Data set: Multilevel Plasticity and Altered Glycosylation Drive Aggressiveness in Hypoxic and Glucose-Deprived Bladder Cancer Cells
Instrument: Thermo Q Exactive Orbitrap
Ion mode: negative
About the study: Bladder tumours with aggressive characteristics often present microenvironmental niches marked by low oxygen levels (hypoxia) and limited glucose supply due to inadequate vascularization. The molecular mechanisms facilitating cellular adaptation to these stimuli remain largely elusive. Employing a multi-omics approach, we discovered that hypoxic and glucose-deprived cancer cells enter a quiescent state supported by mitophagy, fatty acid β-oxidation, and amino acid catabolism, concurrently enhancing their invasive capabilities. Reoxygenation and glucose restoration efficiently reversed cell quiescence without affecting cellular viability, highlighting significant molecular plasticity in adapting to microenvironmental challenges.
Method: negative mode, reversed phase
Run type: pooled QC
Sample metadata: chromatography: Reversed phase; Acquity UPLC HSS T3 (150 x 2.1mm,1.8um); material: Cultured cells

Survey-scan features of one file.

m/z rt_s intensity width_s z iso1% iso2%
171.8340 450 5.9e4 41 - - -
280.9057 450 5.4e4 41 - - -
120.8980 450 4.7e4 8 - - -
259.9342 452 2.2e5 406 - - -
387.8781 452 5.4e4 8 - - -
274.9100 452 5.2e4 33 - - -
180.9127 452 5.0e4 12 - - -
392.9350 453 5.2e4 8 - - -
191.0348 454 6.6e4 156 - - -
185.0818 454 5.2e4 16 - - -
211.8676 454 5.0e4 32 - - -
406.9507 454 4.6e4 8 - - -
193.9594 456 6.3e4 70 - - -
362.8743 456 5.7e4 34 - - -
161.9132 456 4.4e4 11 - - -
353.8956 457 6.2e4 68 - - -
323.2239 458 1.5e5 7 - - -
156.8950 458 1.1e5 300 - - -
187.8696 458 9.1e4 30 - - -
238.8588 458 8.7e4 111 - - -
193.8394 458 8.4e4 90 - - -
146.9229 458 6.2e4 89 - - -
886.5576 458 5.1e4 15 - - -
123.0079 458 4.3e4 7 - - -
208.9611 460 2.4e5 279 - - -
112.9867 460 6.1e4 14 - - -
116.9854 460 4.6e4 11 - - -
222.8506 461 1.5e5 186 - - -
181.8528 461 6.7e4 67 - - -
240.8558 461 6.0e4 53 - - -
108.0194 461 5.9e4 16 - - -
263.8775 461 5.7e4 16 - - -
934.5379 461 5.6e4 11 - - -
130.9652 461 5.1e4 13 - - -
146.0240 461 4.9e4 116 - - -
190.8584 462 2.7e5 223 - - -
178.8399 462 2.6e5 184 - - -
166.8328 462 2.2e5 106 - - -
174.9486 462 1.1e5 33 - - -
176.8259 462 7.1e4 83 - - -
168.9198 462 4.9e4 33 - - -
160.8347 462 4.6e4 33 - - -
216.8840 462 4.6e4 7 - - -
176.9601 463 1.6e5 84 - - -
263.1660 463 1.4e5 7 - - -
857.5210 463 5.5e4 13 - - -
344.9579 463 5.3e4 29 - - -
160.9822 463 5.2e4 48 - - -
187.8424 465 1.3e5 70 - - -
172.1421 465 5.4e4 118 - - -
230.9563 465 4.3e4 13 - - -
714.5112 466 9.2e4 112 - - -
310.9034 466 5.0e4 36 - - -
243.1607 467 9.3e4 5 - - -
764.5244 467 8.2e4 98 - - -
174.9494 470 9.0e4 28 - - -
387.8781 470 5.9e4 28 - - -
310.9320 471 8.6e4 170 - - -
222.8563 471 5.4e4 25 - - -
182.9968 471 5.4e4 24 - - -
173.9572 471 5.3e4 13 - - -
422.8854 471 4.2e4 32 - - -
152.9025 473 2.4e5 245 - - -
219.8456 473 1.6e5 164 - - -
255.1973 473 9.0e4 54 - - -
191.8427 473 6.9e4 91 - - -
746.5163 474 1.3e5 144 1 47 -
257.2129 474 9.4e4 22 - - -
210.9922 474 5.2e4 9 - - -
740.5292 474 5.1e4 34 - - -
146.9446 474 4.9e4 15 - - -
717.5300 475 5.0e4 38 - - -
94.9797 475 4.4e4 16 - - -
751.5345 477 1.2e5 172 - - -
265.8518 477 9.8e4 208 - - -
724.5253 477 5.4e4 71 - - -
765.5281 477 4.1e4 19 - - -
883.5378 478 9.1e4 169 - - -
174.9637 478 8.8e4 43 - - -
745.5574 478 4.4e4 24 - - -
296.9824 479 2.1e5 103 - - -
209.8706 479 8.0e4 80 - - -
317.8314 481 7.8e4 73 - - -
934.5381 481 5.3e4 59 - - -
173.8855 481 5.3e4 74 - - -
502.8610 481 4.7e4 11 - - -
311.8769 482 1.0e5 118 - - -
182.8370 482 7.3e4 105 - - -
749.5344 482 6.6e4 90 - - -
160.8487 482 4.7e4 25 - - -
205.1598 482 4.4e4 13 - - -
374.9861 482 3.9e4 12 - - -
187.8723 483 5.2e4 9 - - -
130.0502 483 4.7e4 19 - - -
243.1607 485 1.5e5 7 - - -
165.8361 485 6.8e4 37 - - -
174.9315 485 4.9e4 13 - - -
315.1138 486 2.2e5 5 - - -
182.9852 486 1.8e5 29 - - -
185.1545 486 1.6e5 7 - - -
174.9482 486 1.1e5 70 - - -
744.5571 486 6.8e4 132 - - -
370.9923 486 5.1e4 17 - - -
99.0078 486 4.4e4 154 - - -
722.5165 487 3.2e5 127 1 50 -
716.5266 487 1.1e5 120 - - -
182.9798 487 8.2e4 53 - - -
766.5448 487 5.6e4 56 - - -
774.5471 487 4.1e4 24 - - -
243.1971 489 1.4e5 7 - - -
748.5297 489 1.3e5 116 - - -
182.9213 489 9.2e4 108 - - -
126.9044 489 5.0e4 39 - - -
861.5551 489 4.8e4 102 - - -
123.0080 490 5.0e4 29 - - -
221.8427 493 1.1e5 187 - - -
315.8344 493 1.1e5 98 - - -
259.8170 493 1.1e5 61 - - -
829.5824 493 6.7e4 145 - - -
174.8939 493 4.1e4 8 - - -
310.8739 493 3.4e4 13 - - -
257.8199 494 3.0e5 54 - - -
313.1416 494 1.7e5 5 - - -
886.5568 494 6.4e4 111 - - -
127.0393 494 3.9e4 11 - - -
169.8736 495 1.9e5 84 - - -
125.8833 495 1.3e5 81 - - -
171.8707 495 1.2e5 125 - - -
148.9696 495 1.1e5 156 - - -
853.5821 495 5.4e4 120 - - -
243.9563 495 5.0e4 37 - - -
256.2372 495 4.1e4 11 - - -
130.9961 495 3.5e4 7 - - -
157.0235 495 3.5e4 12 - - -
255.8228 497 3.1e5 52 - - -
161.8419 497 2.7e5 92 - - -
205.8397 497 1.5e5 45 - - -
779.5662 497 1.2e5 147 - - -
209.8339 497 5.7e4 37 - - -
422.8853 497 4.2e4 20 - - -
210.9923 497 4.2e4 21 - - -
173.9573 498 4.8e4 91 - - -
187.1340 498 4.1e4 8 - - -
392.9354 498 4.1e4 11 - - -
387.8784 498 3.9e4 12 - - -
205.1598 498 3.6e4 7 - - -
207.8368 499 1.6e5 43 - - -
197.8079 499 1.5e5 31 - - -
146.9714 499 6.1e4 105 - - -
249.9055 499 4.0e4 32 - - -
246.8871 501 1.2e5 192 - - -
114.0011 501 7.5e4 168 - - -
131.0355 501 6.4e4 45 - - -
117.0198 501 5.7e4 21 - - -
208.9536 501 4.2e4 19 - - -
168.0299 501 4.0e4 11 - - -
742.5423 502 1.5e5 108 1 53 -
195.8108 502 1.1e5 35 - - -
182.9969 502 7.4e4 37 - - -
161.9478 502 4.0e4 11 - - -
249.1500 503 1.1e5 7 - - -
127.8805 503 9.6e4 111 - - -
247.1710 503 9.1e4 23 - - -
272.9602 503 4.0e4 8 - - -
159.8447 505 2.2e5 55 - - -
291.1612 505 8.8e4 5 - - -
280.9838 505 4.9e4 12 - - -
167.9366 505 4.7e4 64 - - -
130.9962 505 3.8e4 8 - - -
354.8986 505 3.8e4 16 - - -
299.1983 505 3.3e4 15 - - -
474.9648 506 8.3e4 13 - - -
199.8051 506 6.0e4 31 - - -
327.9223 506 4.7e4 55 - - -
320.0596 506 3.8e4 24 - - -
319.1925 507 6.9e4 19 - - -
807.5891 507 6.5e4 120 - - -
130.9566 507 4.9e4 144 - - -
144.1104 509 4.9e4 150 - - -
200.0619 509 4.6e4 30 - - -
236.0443 509 3.4e4 13 - - -
173.9259 510 2.0e5 46 - - -
852.5795 510 8.1e4 159 - - -
857.5215 510 4.8e4 97 - - -
257.1767 510 3.8e4 11 - - -
885.5532 511 1.1e5 154 - - -
182.9808 511 8.8e4 57 - - -
171.8883 511 6.8e4 138 - - -
780.5686 511 4.6e4 93 - - -
277.1817 513 1.5e5 13 - - -
235.1708 513 1.2e5 5 - - -
584.5279 513 3.4e4 15 - - -
211.1340 513 3.3e4 17 - - -
297.2445 514 1.6e5 25 - - -
89.3993 514 4.9e4 61 - - -
291.1975 515 5.9e4 7 - - -
276.9249 515 5.3e4 51 - - -
234.1585 515 3.7e4 104 - - -
129.0914 515 3.5e4 24 - - -
315.0412 517 7.2e4 13 - - -
200.9048 517 5.6e4 88 - - -
224.8560 517 5.2e4 74 - - -
154.0140 517 5.1e4 171 - - -
374.9865 517 3.8e4 16 - - -
163.8970 518 1.6e5 34 - - -
203.8463 518 1.3e5 152 - - -
833.6122 518 6.3e4 110 - - -
186.9034 518 3.8e4 7 - - -
177.9027 519 9.2e4 40 - - -
132.9954 519 8.3e4 112 - - -
165.8941 519 5.2e4 36 - - -
243.1971 519 5.1e4 20 - - -
878.5951 519 4.8e4 115 - - -
103.9756 519 4.8e4 61 - - -
198.9076 521 1.5e5 158 - - -
601.5186 521 7.1e4 66 - - -
184.9925 521 6.9e4 170 - - -
855.5977 521 4.3e4 89 - - -
187.1339 521 3.7e4 103 - - -
181.9893 522 2.1e5 55 - - -
117.0198 522 7.8e4 16 - - -
141.8913 522 6.8e4 7 - - -
303.2340 522 5.0e4 23 - - -
717.5297 522 4.8e4 28 - - -
720.5401 522 4.3e4 77 - - -
112.9526 522 3.5e4 57 - - -
146.9174 522 3.4e4 16 - - -
762.5686 523 5.7e4 110 - - -
884.5407 523 4.7e4 121 - - -
131.9884 523 4.7e4 62 - - -
788.5845 523 3.3e4 24 - - -
201.8495 525 3.2e5 160 - - -
778.5624 525 2.9e5 149 - - -
748.5718 525 2.8e5 131 1 54 -
750.5316 525 2.7e5 177 - - -
803.5672 525 1.7e5 140 - - -
828.5798 525 1.2e5 151 - - -
826.5639 525 8.8e4 159 - - -
790.6000 525 7.9e4 137 1 55 -
854.5946 525 7.7e4 133 - - -
270.2163 525 4.1e4 9 - - -
130.9863 525 4.1e4 42 - - -
740.5297 525 4.0e4 51 - - -
762.5099 525 3.9e4 68 - - -
168.1027 525 3.3e4 23 - - -
166.9933 526 1.9e5 180 - - -
346.1195 526 1.6e5 5 - - -
267.1587 526 1.4e5 5 - - -
313.1518 526 1.3e5 4 - - -
319.1004 526 1.0e5 4 - - -
318.0705 526 9.7e4 4 - - -
328.0994 526 8.0e4 4 - - -
145.9231 526 7.6e4 28 - - -
147.9622 526 7.1e4 115 - - -
257.1766 526 4.4e4 18 - - -
774.5444 526 4.1e4 24 - - -
124.0144 526 3.9e4 15 - - -
241.1813 526 2.9e4 12 - - -
79.9562 526 2.8e4 9 - - -
182.9818 527 1.0e5 45 - - -
205.1598 527 8.1e4 13 - - -
222.8563 527 6.4e4 56 - - -
211.0980 527 4.8e4 73 - - -
126.9044 527 3.9e4 45 - - -
802.5639 529 3.2e5 156 - - -
261.1868 529 8.2e4 19 - - -
257.2129 529 5.8e4 45 - - -
100.9250 529 3.9e4 24 - - -
123.0079 529 3.7e4 116 - - -
261.1504 530 8.8e4 7 - - -
199.1341 530 3.4e4 91 - - -
101.9799 531 7.1e4 63 - - -
168.0022 531 5.8e4 63 - - -
344.9580 531 5.2e4 139 - - -
130.9960 531 3.5e4 14 - - -
249.9056 531 3.4e4 14 - - -
126.9787 533 2.7e4 14 - - -
295.2288 534 2.2e5 18 1 19 -
750.5860 534 4.8e4 78 - - -
211.9468 535 8.5e4 57 - - -
158.0276 535 4.7e4 46 - - -
342.9610 535 3.5e4 27 - - -
346.9553 535 3.2e4 19 - - -
171.9466 537 1.3e5 57 - - -
213.9958 537 8.2e4 43 - - -
112.9726 537 4.5e4 9 - - -
146.9828 537 3.4e4 9 - - -
299.2602 538 1.2e5 12 - - -
103.9723 538 7.7e4 112 - - -
182.9299 538 6.7e4 63 - - -
291.1612 538 5.4e4 58 - - -
130.9965 538 3.7e4 14 - - -
90.0267 538 3.3e4 77 - - -
145.0151 538 3.3e4 8 - - -
184.9270 538 3.2e4 20 - - -
264.1614 540 1.2e5 22 - - -
791.5663 540 7.0e4 128 - - -
248.9612 540 4.0e4 33 - - -
102.9558 541 1.5e5 335 - - -
182.9952 541 5.5e4 15 - - -
182.9631 541 5.0e4 11 - - -
183.0544 541 4.8e4 135 - - -
283.2288 541 4.3e4 80 - - -
92.9270 541 3.9e4 76 - - -
887.5679 541 3.6e4 16 - - -
159.9856 541 2.7e4 11 - - -
250.0564 542 2.7e5 59 - - -
249.1502 542 1.9e5 7 - - -
210.9838 542 4.9e4 154 - - -
127.0393 542 3.7e4 115 - - -
231.0352 542 3.4e4 16 - - -
856.6085 542 2.7e4 14 - - -
229.9698 544 1.7e5 50 - - -
258.1507 544 1.6e5 7 - - -
227.0831 544 3.3e4 18 - - -
123.0192 544 3.2e4 19 - - -
110.0351 544 2.9e4 7 - - -
719.5376 545 9.1e4 99 - - -
112.9801 545 4.7e4 8 - - -
850.5636 545 3.7e4 12 - - -
211.1340 545 3.6e4 88 - - -
797.5529 545 3.3e4 57 - - -
121.9432 546 1.2e5 124 - - -
131.0356 546 8.2e4 38 - - -
180.9727 546 3.9e4 47 - - -
146.9616 548 1.4e5 12 - - -
282.0629 548 8.1e4 42 - - -
164.0712 548 3.9e4 79 - - -
101.0598 548 3.5e4 20 - - -
169.0265 548 2.6e4 11 - - -
174.0017 549 2.4e5 56 - - -
263.2024 549 9.1e4 7 - - -
155.0206 549 8.4e4 182 - - -
182.9963 549 6.9e4 43 - - -
130.0502 549 4.4e4 97 - - -
155.0707 549 3.5e4 99 - - -
158.0466 549 3.3e4 11 - - -
378.9194 549 3.2e4 35 - - -
257.1765 549 3.1e4 18 - - -
182.0682 550 2.7e5 126 - - -
136.0621 550 2.2e5 131 - - -
333.2214 550 6.1e4 14 - - -
168.0299 550 4.1e4 114 - - -
297.2444 552 1.9e5 54 - - -
225.1863 552 1.1e5 9 - - -
218.8767 552 4.3e4 81 - - -
293.1767 552 4.2e4 99 - - -
213.1862 553 1.7e5 16 - - -
131.0356 553 7.5e4 7 - - -
212.9110 553 3.0e4 27 - - -
182.9218 554 7.9e4 46 - - -
251.1333 554 4.8e4 14 - - -
192.8402 554 4.6e4 43 - - -
199.0975 554 2.8e4 16 - - -
243.8997 556 2.8e5 160 - - -
104.9529 556 5.7e4 119 - - -
190.8427 556 4.9e4 51 - - -
189.8616 556 4.5e4 34 - - -
89.3994 556 3.9e4 46 - - -
173.0455 556 3.7e4 134 - - -
146.9822 556 3.6e4 11 - - -
198.8506 556 3.4e4 46 - - -
235.9539 556 3.2e4 20 - - -
873.5695 556 3.1e4 22 - - -
201.9061 557 1.2e5 67 - - -
303.2339 557 7.1e4 20 - - -
157.0112 557 6.0e4 94 - - -
817.5835 557 3.5e4 64 - - -
191.8587 557 3.4e4 16 - - -
168.1027 557 2.9e4 11 - - -
173.8287 558 1.2e5 60 - - -
245.8954 558 1.0e5 161 - - -
146.9549 558 1.0e5 33 - - -
360.9711 558 6.4e4 144 - - -
122.0239 558 3.5e4 84 - - -
257.2130 558 3.1e4 12 - - -
163.0395 558 3.1e4 26 - - -
348.9750 558 3.1e4 19 - - -
856.6101 558 3.0e4 11 - - -
255.1973 558 2.8e4 22 - - -
163.9078 558 2.7e4 10 - - -
149.0239 558 2.5e4 20 - - -
112.9872 560 1.4e5 10 - - -
358.9737 560 9.1e4 283 - - -
216.8809 560 8.8e4 55 - - -
377.2742 560 7.5e4 157 - - -
176.8745 560 6.3e4 37 - - -
116.9309 560 6.3e4 7 - - -
356.9768 560 5.7e4 123 - - -
230.9987 560 2.7e4 12 - - -
120.0558 561 4.3e4 94 - - -
129.0913 561 3.7e4 75 - - -
404.1059 561 2.5e4 7 - - -
259.8170 563 1.7e5 19 - - -
134.0465 563 7.9e4 146 - - -
392.9351 563 7.4e4 53 - - -
253.8275 563 4.9e4 11 - - -
258.8198 563 3.7e4 12 - - -
201.0768 563 2.9e4 7 - - -
182.9852 564 2.1e5 33 - - -
